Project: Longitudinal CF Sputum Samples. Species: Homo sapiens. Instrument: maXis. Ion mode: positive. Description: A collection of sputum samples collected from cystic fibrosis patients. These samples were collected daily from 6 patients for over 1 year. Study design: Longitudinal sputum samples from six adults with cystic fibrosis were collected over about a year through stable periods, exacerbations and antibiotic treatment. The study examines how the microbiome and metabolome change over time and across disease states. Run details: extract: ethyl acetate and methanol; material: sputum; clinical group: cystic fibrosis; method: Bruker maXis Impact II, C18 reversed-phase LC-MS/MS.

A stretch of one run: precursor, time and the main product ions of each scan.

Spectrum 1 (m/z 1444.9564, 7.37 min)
mz  relative abundance
343.3145  4
366.1367  3
455.3798  2
464.3195  3
482.3230  100
483.3297  38
484.3287  4
485.3187  2
504.3012  3
524.3666  10
525.3727  7
548.3701  4
604.5415  3
628.6086  3
642.2020  3
719.5556  2
720.5980  6
724.5293  8
745.5532  3
782.5785  3
812.6465  3
814.2780  3
961.6306  4
963.6300  28
964.6406  21
964.7699  3
965.6101  4
965.6580  5
1043.6274  2
1287.9269  3

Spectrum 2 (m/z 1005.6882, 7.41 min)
mz  relative abundance
112.0491  5
130.1090  6
189.1527  7
199.1759  7
269.1345  4
341.3036  10
361.2704  5
378.2822  7
464.3238  4
482.3233  25
483.3236  6
506.3214  4
512.2445  5
524.2671  5
524.3671  100
525.3735  43
526.3182  5
526.3687  8
526.4510  5
546.1799  5
546.3515  6
546.3918  5
549.3005  5
578.2063  5
627.5717  5
631.6326  5
660.7034  5
678.3461  6
750.3749  5
753.3477  5
772.3484  5
794.5969  5
801.9342  5
809.5131  7
813.6818  5
856.0981  5

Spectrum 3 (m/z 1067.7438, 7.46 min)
mz  relative abundance
168.0633  6
184.0734  5
204.0804  5
242.1785  6
245.1734  4
274.1129  8
292.1014  5
313.1705  6
390.2795  5
394.3183  5
403.2677  5
476.2178  4
493.6567  7
524.3724  9
550.5487  5
605.5392  4
608.4456  5
630.6620  5
657.2285  5
683.2947  7
711.5261  5
726.5323  4
742.5535  5
757.3661  6
766.5718  7
782.5919  4
820.5098  5
836.6443  9
932.5547  6
940.5675  4
945.8765  6
950.6876  4
970.4622  7
984.6235  5
1008.1338  5
1067.7416  100

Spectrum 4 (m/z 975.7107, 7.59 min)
mz  relative abundance
104.1072  1
105.1044  2
168.0595  1
169.0468  2
216.0642  1
249.2610  2
264.2737  5
265.2683  1
361.2737  1
393.0820  1
396.1835  2
404.2054  1
466.3310  7
467.3506  1
469.3800  1
488.3026  2
489.2538  1
507.7784  2
508.3729  48
509.2589  2
509.3776  23
510.2937  2
510.3280  2
510.3912  100
511.3070  5
511.3938  29
512.3295  1
512.3802  3
560.2154  1
612.5870  3
628.5388  1
630.6140  6
631.6256  9
793.6512  2
856.7040  2
895.5461  1

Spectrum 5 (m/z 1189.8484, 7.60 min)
mz  relative abundance
184.0903  3
280.2692  6
337.2691  7
339.2923  8
361.2710  49
362.2744  7
363.2885  4
364.2592  28
390.2711  10
392.2921  4
462.4325  3
466.3298  18
467.3214  6
468.3334  3
484.2795  7
485.2911  5
508.3752  4
511.3938  4
583.5034  26
584.5244  5
585.5134  8
587.5267  5
720.6014  4
721.5832  8
724.5223  100
725.5260  27
726.3615  5
726.5342  14
727.5365  6
728.5480  6
729.5716  3
786.5857  3
808.5748  4
812.6086  4
844.6135  7
1008.4904  4

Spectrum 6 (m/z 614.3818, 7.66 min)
mz  relative abundance
91.0395  5
126.0539  16
127.0332  5
138.0532  88
139.0570  12
144.0649  9
145.0655  8
162.0713  4
168.0661  75
169.0675  7
186.0732  31
187.0853  4
204.0848  56
205.0882  6
206.0937  5
229.1528  4
247.2392  6
253.2735  8
254.0551  4
262.0439  4
264.2665  100
265.2685  38
282.2737  17
283.2918  6
306.2856  5
357.1767  4
366.1421  37
484.8353  4
490.5039  5
502.5076  14
503.5076  13
504.5122  11
510.0905  5
520.5113  55
521.5315  17
522.5133  8

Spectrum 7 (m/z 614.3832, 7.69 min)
mz  relative abundance
96.0406  7
138.0546  100
139.0576  13
144.0649  4
150.0511  4
168.0649  47
169.0689  18
172.1222  4
184.0695  4
186.0738  47
187.0795  6
204.0878  43
205.0839  7
234.1548  5
252.2615  4
261.0545  5
264.2681  96
265.2729  19
282.2765  22
313.1631  4
327.1513  5
366.1397  22
432.2223  4
491.5023  4
502.5018  31
503.4926  6
504.5072  7
505.5013  5
506.5201  5
520.5089  40
521.5084  28
521.5635  4
522.5079  6
522.5487  4
558.3989  6
560.2822  4

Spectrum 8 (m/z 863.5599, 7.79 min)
mz  relative abundance
91.0518  6
96.0866  7
97.0987  7
120.9725  6
129.1296  8
135.1148  12
138.0613  8
139.1342  6
153.0977  6
155.0051  5
184.0717  43
185.0841  7
197.0905  9
207.9959  6
247.2374  9
264.2665  14
265.2460  6
341.3068  7
445.2553  7
477.2386  6
477.3302  6
502.4854  7
544.0333  7
550.5035  6
558.3876  8
599.5524  6
601.5114  10
603.5333  100
604.5293  35
605.5474  87
606.5637  6
753.7315  7
790.4765  6
800.5397  6
860.6151  6
861.5977  8

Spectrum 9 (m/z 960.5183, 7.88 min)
mz  relative abundance
120.0790  16
185.0603  8
185.1352  6
237.1241  100
238.1231  8
314.2010  8
350.1794  6
401.2840  7
448.2025  9
466.2005  7
504.1822  10
528.2874  9
556.2568  7
603.5216  6
605.2446  7
683.3176  10
686.2914  7
704.2974  13
744.5865  6
782.3466  6
782.3959  6
834.9797  7
875.4624  8
881.1300  7
881.4985  12
881.8032  8
889.9875  14
891.5144  9
899.5041  9
920.8329  9
930.4928  10
954.1597  7
955.5370  14
956.0421  8
956.5369  9
960.5259  10

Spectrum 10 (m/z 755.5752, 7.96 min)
mz  relative abundance
95.0829  4
121.0980  3
123.1143  8
149.0915  4
175.1137  4
177.1590  4
184.0716  100
185.0757  4
185.1299  4
203.1764  7
204.1784  5
228.1812  4
307.2956  11
330.2733  7
337.2712  20
339.2893  19
340.2935  4
361.2727  77
362.2743  28
363.2829  7
364.2910  6
365.3010  6
388.2939  4
389.3017  5
390.2698  6
390.2939  6
392.2894  18
393.2969  6
416.2867  4
611.5449  10
612.5270  8
613.5494  31
614.5549  19
615.5570  8
708.5163  5
752.5525  6

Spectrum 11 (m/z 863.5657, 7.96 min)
mz  relative abundance
86.0923  10
149.1362  5
184.0713  50
185.0794  6
199.1502  6
205.1176  6
206.1925  6
245.1313  7
247.2514  6
263.1530  8
264.2733  8
265.2549  13
284.0139  7
339.3027  15
393.2855  5
427.2295  8
444.2214  5
481.2412  6
502.4772  7
518.5002  6
521.5258  7
549.3741  5
599.4965  13
601.5236  13
602.4915  6
603.5384  100
604.5408  16
605.5551  54
606.5477  18
627.5499  6
673.3435  6
737.9646  6
745.4879  7
799.0790  7
844.0735  5
861.6210  8

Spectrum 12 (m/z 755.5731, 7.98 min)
mz  relative abundance
81.0674  3
91.0648  3
121.0978  3
123.1163  4
131.0826  4
133.0993  3
137.0951  4
161.0959  3
163.1497  4
184.0706  100
185.1300  3
203.1782  4
262.2531  3
269.2262  7
270.2276  3
294.3185  5
307.2972  9
330.2861  3
337.2695  12
338.2794  4
339.2891  21
340.2870  5
361.2718  51
362.2758  27
363.2844  18
364.2879  4
391.2796  3
392.2868  20
393.2874  4
418.3046  6
611.5325  8
612.5391  12
613.5487  29
614.5579  12
615.5624  10
617.5753  3

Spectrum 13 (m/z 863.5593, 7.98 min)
mz  relative abundance
121.0961  5
141.0920  7
149.1290  5
162.1321  4
184.0711  37
185.0740  14
201.1623  5
204.0824  5
252.2654  4
264.2635  7
265.2529  19
273.1830  5
283.0192  10
304.2454  5
307.2104  5
339.3007  5
398.2113  5
441.2107  4
444.2677  6
502.4984  6
503.4997  5
509.3012  5
520.5027  13
583.3221  6
599.4980  7
600.5006  6
602.5444  7
603.5275  100
604.5389  44
605.5396  40
606.5477  14
618.8055  6
679.4390  6
693.4600  5
723.6631  5
766.6085  5

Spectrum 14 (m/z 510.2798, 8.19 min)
mz  relative abundance
126.1013  8
140.1419  6
178.9942  5
181.0888  8
184.0811  12
202.0082  7
268.1257  8
277.1404  6
309.1996  6
335.3514  7
423.2412  5
453.2089  21
464.4910  6
494.1610  5
510.2837  100

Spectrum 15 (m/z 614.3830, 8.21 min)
mz  relative abundance
96.0426  7
126.0523  11
138.0542  100
139.0590  14
139.0967  7
139.1449  7
140.0714  8
144.0646  12
145.0433  6
168.0667  55
186.0749  20
204.0854  52
219.1714  5
264.1940  6
264.2652  86
265.2702  18
267.1220  8
281.1785  8
282.2775  7
293.2266  6
325.1514  6
366.1344  36
366.1896  9
367.1333  13
422.3877  6
431.2261  7
444.4225  8
490.4909  5
491.5211  6
502.5004  17
503.5138  7
504.5104  15
505.5139  9
520.5094  68
521.5114  36
611.4104  7

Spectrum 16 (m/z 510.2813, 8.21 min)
mz  relative abundance
88.1014  13
109.0965  9
154.9396  12
155.0041  10
231.1640  9
249.2233  10
267.1126  11
321.1253  11
335.3608  10
357.2435  10
434.2502  9
453.2115  26
453.2761  10
455.2349  8
489.1979  10
491.3059  13
510.2769  100

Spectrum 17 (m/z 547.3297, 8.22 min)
mz  relative abundance
117.0722  5
122.0981  4
128.0405  6
247.0909  6
263.0424  19
279.1189  6
318.2945  6
319.1077  31
337.1231  4
375.1173  5
375.1702  100
376.1818  28
378.1831  5
378.4070  4
409.2334  5
431.2419  16
432.2509  4
447.3319  32
475.2615  5
487.3088  9
525.3602  4
531.2528  4

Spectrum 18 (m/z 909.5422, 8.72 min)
mz  relative abundance
123.0777  6
124.9938  8
184.0719  66
185.0738  11
187.1478  8
202.1048  6
203.1650  8
209.1119  6
245.1323  8
283.0208  100
284.0255  8
310.9613  5
341.2955  6
342.3147  8
436.7479  5
451.3120  10
538.2615  5
615.5746  6
627.5233  16
628.5303  17
629.5470  5
630.5459  25
631.5688  12
649.5179  24
650.5070  10
653.5570  5
756.5775  5
762.4545  6
796.6077  9
906.7372  25
907.6157  8
907.7236  6
909.5469  51

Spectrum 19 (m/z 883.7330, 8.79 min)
mz  relative abundance
86.0953  2
87.0841  1
91.0504  1
107.0844  2
111.1145  2
131.0799  2
137.1350  1
149.1303  2
163.1053  1
163.1437  1
164.9877  1
184.0729  100
184.1601  2
185.0756  11
186.0745  3
269.2176  2
283.0129  4
339.3040  2
341.3007  5
342.2988  2
385.2681  2
409.3665  1
603.5350  3
606.5513  3
612.4415  3
625.5217  4
626.5286  2
627.5329  19
628.5256  4
628.5780  1
629.5571  2
810.9390  1
879.7130  5
880.7087  8
881.7167  3
883.7264  4

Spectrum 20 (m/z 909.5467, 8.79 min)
mz  relative abundance
109.1041  13
135.1130  5
184.0720  100
185.0681  4
211.0946  4
235.1555  4
283.0187  24
284.0303  10
339.2153  5
341.3042  5
389.3097  6
414.2498  6
441.2316  4
480.3959  8
516.2358  6
572.3514  6
582.4500  5
603.4751  5
628.5353  15
629.5463  18
631.5608  8
631.8292  4
633.5538  5
634.5814  4
649.5098  11
649.5524  7
650.5262  15
651.5342  10
653.5573  6
655.4311  5
656.4503  5
724.5778  6
767.5758  5
905.7220  7
907.7335  5
909.5429  18

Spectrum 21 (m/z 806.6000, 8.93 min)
mz  relative abundance
121.0996  2
146.9804  23
184.0722  100
185.0763  12
263.2294  2
337.2709  7
339.2834  2
348.3617  2
361.2709  18
362.2772  6
386.2755  2
387.2879  4
388.2994  2
389.3015  2
446.3402  4
447.3375  2
464.4450  2
603.5340  4
605.5419  4
606.5484  2
621.4951  3
625.5145  14
626.5200  3
627.5339  8
665.5833  3
666.6002  3
667.6047  2
745.4711  3
749.5060  9
750.5109  4
751.5260  8
802.6630  5
803.6691  6
804.5458  4
804.5745  4
804.6667  4

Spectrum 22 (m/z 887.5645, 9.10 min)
mz  relative abundance
83.0811  5
91.0505  3
104.1057  3
119.0802  6
121.1001  4
184.0714  100
185.0726  10
186.0690  3
187.1483  4
203.1784  4
204.1805  4
246.2280  4
254.1101  4
269.2243  8
275.1929  4
283.0182  3
285.1264  4
339.2853  3
341.3012  20
342.3053  8
344.3212  3
361.2763  4
405.1820  4
415.2564  4
608.5087  4
625.5093  5
626.5180  5
627.5365  68
628.5397  35
629.5437  18
630.5613  3
758.3861  3
882.7446  3
883.7233  8
884.7175  6
885.7474  12

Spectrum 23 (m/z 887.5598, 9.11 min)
mz  relative abundance
121.0984  10
146.9828  8
160.1125  5
184.0710  98
184.1255  7
185.0711  9
205.1817  5
243.2145  6
269.2282  11
283.0284  11
335.0820  9
341.3036  36
343.2685  5
356.1514  7
391.3226  6
509.1453  6
566.2975  6
576.3433  5
626.5154  10
627.5353  100
628.5363  47
629.5569  40
631.5297  5
642.9274  8
662.5981  6
701.5297  6
702.5215  5
772.6151  9
777.4320  5
827.5557  6
831.5736  11
846.5135  8
872.6652  6
883.7270  19
884.7368  21
885.7641  6

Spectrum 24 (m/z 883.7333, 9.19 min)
mz  relative abundance
109.0959  1
122.1075  2
149.1353  1
184.0721  100
184.1387  1
185.0764  15
186.0741  2
269.2404  1
281.2698  1
283.0171  2
341.3022  5
593.4885  1
603.5322  2
625.5266  1
626.5787  1
627.5255  8
628.5446  1
811.5959  1
821.6275  2
822.6384  1
823.5748  1
879.6898  6
880.5934  1
880.7194  10
881.7264  4
883.7260  4

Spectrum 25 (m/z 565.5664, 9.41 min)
mz  relative abundance
86.1010  5
99.0807  8
104.1048  100
104.1336  9
105.1097  6
123.1128  5
144.0104  8
147.1134  7
184.0716  52
186.0821  6
235.1275  6
279.1621  5
281.2944  9
282.2759  61
283.2857  20
299.3057  5
309.3209  17
310.3112  95
311.3129  29
394.0850  5
451.1933  6
527.3366  5

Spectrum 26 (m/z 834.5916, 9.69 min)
mz  relative abundance
146.9810  7
184.0718  100
185.0740  6
186.0734  3
224.2341  2
228.2300  2
236.2365  21
254.2467  3
264.2669  46
265.2681  10
282.2787  4
361.2704  6
363.2878  4
387.2824  2
462.4632  3
463.4655  2
474.4625  8
475.4669  6
492.4763  46
493.4763  18
494.4796  6
629.5414  2
631.5647  3
651.5233  3
651.5783  2
653.5444  6
654.5229  2
775.5189  5
777.5306  6
777.5792  3
778.5414  3
816.5845  12
817.5828  6
818.5853  3
830.7408  2
834.5878  3

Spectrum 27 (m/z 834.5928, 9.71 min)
mz  relative abundance
95.0827  2
146.9809  5
184.0717  95
185.0754  6
224.2347  5
228.2245  2
236.2372  32
237.2381  6
252.2661  3
254.2498  7
264.2679  84
265.2695  18
282.2782  11
361.2715  8
363.2909  4
462.4654  6
472.3510  3
474.4650  22
475.4679  10
476.4895  2
477.4772  3
492.4776  100
493.4811  47
494.4818  6
651.5208  3
653.5383  3
654.5350  5
775.5134  4
777.5382  6
816.5833  19
817.5777  7
818.5895  3
830.6805  2
831.6998  3
832.5864  3
834.6039  3

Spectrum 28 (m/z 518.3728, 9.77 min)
mz  relative abundance
109.0981  5
184.0683  15
249.0684  4
305.1301  43
306.1236  7
350.3861  4
361.1919  100
362.1909  15
384.3325  7
387.2013  5
417.2554  34
418.2544  12
473.3147  7
474.3264  5

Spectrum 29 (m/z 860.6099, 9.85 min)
mz  relative abundance
184.0722  82
185.0771  11
185.1064  1
186.0769  3
245.2238  2
250.2521  6
251.2562  3
256.2586  2
262.2515  100
263.2563  11
264.2629  2
280.2643  15
281.2691  3
442.3254  2
488.4861  5
489.4834  2
500.4811  16
501.4827  5
502.4883  4
518.4931  98
519.4973  34
520.5008  6
521.5056  2
536.4977  3
603.5414  2
677.5495  3
678.5370  2
680.5508  5
842.6034  18
843.6034  6
844.5949  3
845.6057  2
856.7111  3
857.7173  4
858.7292  3
860.6149  4

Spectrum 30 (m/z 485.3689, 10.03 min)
mz  relative abundance
85.1019  5
101.0405  5
108.0881  6
123.1109  5
128.0977  6
132.0967  6
137.1000  7
140.1052  19
141.0731  7
141.1101  10
144.1032  7
172.0780  11
218.0875  6
248.2452  5
263.0766  5
266.2921  8
267.2187  7
268.2971  14
269.2967  10
309.2609  8
322.3438  4
326.1837  4
326.2860  100
327.2855  21
334.3704  6
336.3621  10
376.2020  5
380.3419  7
381.3724  5
382.3629  20
383.3298  5
383.3731  5
425.2387  5
439.3661  4
468.3477  7
483.3772  9

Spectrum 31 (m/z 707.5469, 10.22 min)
mz  relative abundance
101.0650  1
124.9994  2
136.1185  1
184.0722  100
185.0763  13
186.0754  3
220.2161  1
308.2862  1
339.2917  2
340.2949  8
341.3003  3
365.2611  2
551.3301  1
563.5386  11
564.5394  8
704.5820  1
705.5967  2

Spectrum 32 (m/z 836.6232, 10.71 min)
mz  relative abundance
86.0941  6
125.0571  6
146.9807  8
175.1527  4
184.0729  100
185.0781  7
185.1126  5
196.0703  5
229.1266  5
361.2719  10
362.2742  12
474.3749  6
478.3265  6
487.3207  4
514.3125  4
577.5100  4
605.5369  4
650.5825  4
651.4785  5
651.5303  5
651.6027  4
652.6052  12
695.6286  5
758.5627  5
768.5739  4
774.5868  5
775.5237  4
775.5608  8
776.5952  12
777.5430  7
777.6029  12
781.5047  4
782.5627  4
833.1185  4
834.5233  4
836.6247  15

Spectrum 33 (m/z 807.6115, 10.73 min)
mz  relative abundance
86.0953  3
91.0504  2
146.9802  14
148.1395  2
184.0732  100
185.0754  4
203.1763  2
222.1547  2
261.1513  2
264.2682  4
287.2347  2
337.2685  5
361.2705  10
362.2711  4
387.2822  3
446.3418  4
469.2605  2
472.3524  2
526.3331  2
527.3634  2
603.6217  2
605.5533  10
606.5543  3
623.5071  2
625.5095  2
627.5350  10
628.5340  4
628.6035  2
663.5889  2
665.5922  2
667.5992  3
668.6118  2
747.5087  2
751.5218  14
752.5296  11
804.6213  2

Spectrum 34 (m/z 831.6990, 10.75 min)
mz  relative abundance
86.1182  2
109.0984  1
124.9927  1
125.0160  2
150.0483  2
184.0728  100
185.0751  13
186.0797  5
309.1217  1
361.2733  11
361.3294  2
385.2726  2
387.3055  2
425.3006  2
447.3328  1
472.3532  2
484.2936  2
496.3398  2
532.3834  1
565.4667  1
595.5007  2
625.5085  1
651.5354  1
693.6437  2
746.5887  1
772.6243  2
774.5795  3
775.5750  2
793.5845  1
827.5791  1
827.6605  2
828.5915  1
828.6844  10
829.5649  2
829.6861  6
831.7043  2

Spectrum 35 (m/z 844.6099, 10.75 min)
mz  relative abundance
184.0722  100
185.0771  12
185.9500  4
202.1246  4
229.0396  7
264.2749  6
271.1660  6
417.2980  6
427.2598  4
639.5797  5
658.5366  4
659.5350  4
719.3323  4
756.4844  4
787.5499  6
788.5157  4
788.5959  6
789.5770  14
840.6423  5
841.5797  6
842.5654  8
842.6505  6

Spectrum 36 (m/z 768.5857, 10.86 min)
mz  relative abundance
146.9809  3
184.0723  100
185.0747  3
563.5415  4
564.5474  1
585.5223  1
627.5363  2
709.5135  14
710.5138  5
711.5261  2
766.5691  2
768.5862  10

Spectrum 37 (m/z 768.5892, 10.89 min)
mz  relative abundance
124.9978  1
146.9802  4
184.0728  100
185.0789  2
563.5353  3
585.5210  2
627.5278  1
707.4953  1
709.5173  14
710.5197  6
766.5804  3
768.5892  13

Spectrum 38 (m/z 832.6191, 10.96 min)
mz  relative abundance
93.0692  3
146.9823  9
164.0055  3
184.0720  100
185.0750  26
191.1725  4
269.2251  3
303.2762  3
331.1859  4
338.2822  3
361.2724  12
362.2750  3
374.3878  3
385.2916  3
468.2859  3
647.4799  4
650.5676  4
651.5665  4
651.6026  3
652.5319  4
653.5213  3
691.6057  4
774.5772  7
775.5731  5
776.5075  3
776.5856  7
777.5289  3
777.5961  4
793.5768  3
808.4959  3
828.6047  3
828.6702  5
829.6835  6
830.6033  7
830.6854  7
832.6101  3

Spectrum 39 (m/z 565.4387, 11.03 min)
mz  relative abundance
86.0964  8
110.0935  7
116.0534  8
119.0821  5
135.1115  5
145.1053  7
153.0916  5
172.0765  4
177.1616  7
195.0124  4
233.0918  5
236.2425  8
238.1620  4
239.1823  6
252.2751  14
264.2684  100
264.7032  5
265.2673  19
282.2298  5
282.2762  17
283.2797  5
294.2310  4
308.2489  6
310.3085  18
313.1659  4
328.3305  4
348.3525  10
355.3102  4
406.3495  29
407.3423  5
462.4341  7
491.3887  5
494.5385  6
520.4348  7
531.5471  4
565.4387  17

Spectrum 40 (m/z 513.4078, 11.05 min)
mz  relative abundance
83.0602  5
85.0982  3
86.0160  7
99.0243  5
104.0182  5
111.1180  6
112.0671  4
132.1015  12
133.0141  4
137.0930  6
140.1053  8
166.1761  7
172.0768  22
188.0478  3
195.0865  6
243.2104  3
266.2046  4
294.3079  6
296.3349  45
337.2942  18
338.2896  8
350.3751  4
354.3177  100
355.3204  34
356.3085  6
365.2880  4
382.3269  4
408.3799  7
409.4667  5
410.3995  11
411.4064  7
419.3382  5
422.3840  4
468.4028  4
511.4038  8
513.4077  39
